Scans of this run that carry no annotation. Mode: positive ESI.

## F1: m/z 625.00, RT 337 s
114.0917 52
264.1391 41
279.1635 75
294.1855 44
301.1802 34
324.2321 48
478.2356 38
538.2963 100
538.7962 45
564.3622 81

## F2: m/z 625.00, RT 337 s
114.0920 81
206.1546 39
211.1125 39
223.1122 42
279.1656 75
294.1860 39
296.2015 52
301.1810 47
538.2991 75
564.3627 100

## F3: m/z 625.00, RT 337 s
114.0917 76
211.1122 36
223.1116 47
279.1684 49
296.2011 100
301.1803 34
329.1758 34
538.2983 37
564.3622 73
580.3845 34

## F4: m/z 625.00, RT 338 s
114.0915 46
198.1040 20
211.1116 22
223.1122 28
278.1909 21
279.1732 19
296.2010 100
297.2020 23
564.3622 40
580.3848 25

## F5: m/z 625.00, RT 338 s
114.0916 33
198.1042 14
207.0668 13
211.1111 15
223.1119 22
241.1226 13
279.1750 14
296.2016 100
297.2022 24
564.3632 39

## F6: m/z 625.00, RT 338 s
114.0916 28
198.1048 13
211.1117 15
223.1121 21
241.1234 13
296.2014 100
297.2029 25
337.1781 12
564.3627 51
565.3654 16

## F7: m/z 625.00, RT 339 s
114.0917 32
198.1039 15
211.1123 17
223.1125 24
241.1230 16
279.1751 13
296.2014 100
297.2032 25
564.3625 77
565.3654 23

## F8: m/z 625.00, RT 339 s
114.0917 39
198.1044 20
211.1116 20
223.1123 28
296.2011 80
312.1963 25
366.1834 29
560.3081 23
564.3628 100
565.3653 29

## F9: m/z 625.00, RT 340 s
114.0918 36
198.1044 21
223.1126 31
296.2012 44
301.1805 25
312.1963 81
366.1837 65
560.3088 38
564.3623 100
565.3658 31

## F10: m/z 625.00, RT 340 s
114.0917 19
223.1124 17
301.1803 17
310.1805 15
312.1963 100
313.1981 23
366.1832 44
560.3084 32
560.8105 17
564.3624 43

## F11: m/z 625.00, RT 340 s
114.0918 10
223.1127 10
301.1805 12
312.1964 100
313.1992 22
329.1755 9
366.1833 21
560.3095 24
560.8107 13
564.3625 14

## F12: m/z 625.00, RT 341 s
114.0919 8
223.1133 8
262.1598 8
301.1805 10
312.1961 100
313.1992 22
329.1752 8
366.1820 10
560.3088 19
560.8104 10

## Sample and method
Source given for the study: cover crops
Study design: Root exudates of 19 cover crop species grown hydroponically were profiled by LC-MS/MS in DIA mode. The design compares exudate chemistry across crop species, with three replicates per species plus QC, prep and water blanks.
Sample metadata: material: root exudate; setting: hydroponic; method: UPLC T3 column, positive mode, Q-TOF DIA
Dataset: CoverCrop RootExudates LCMS/MS DIA
Repository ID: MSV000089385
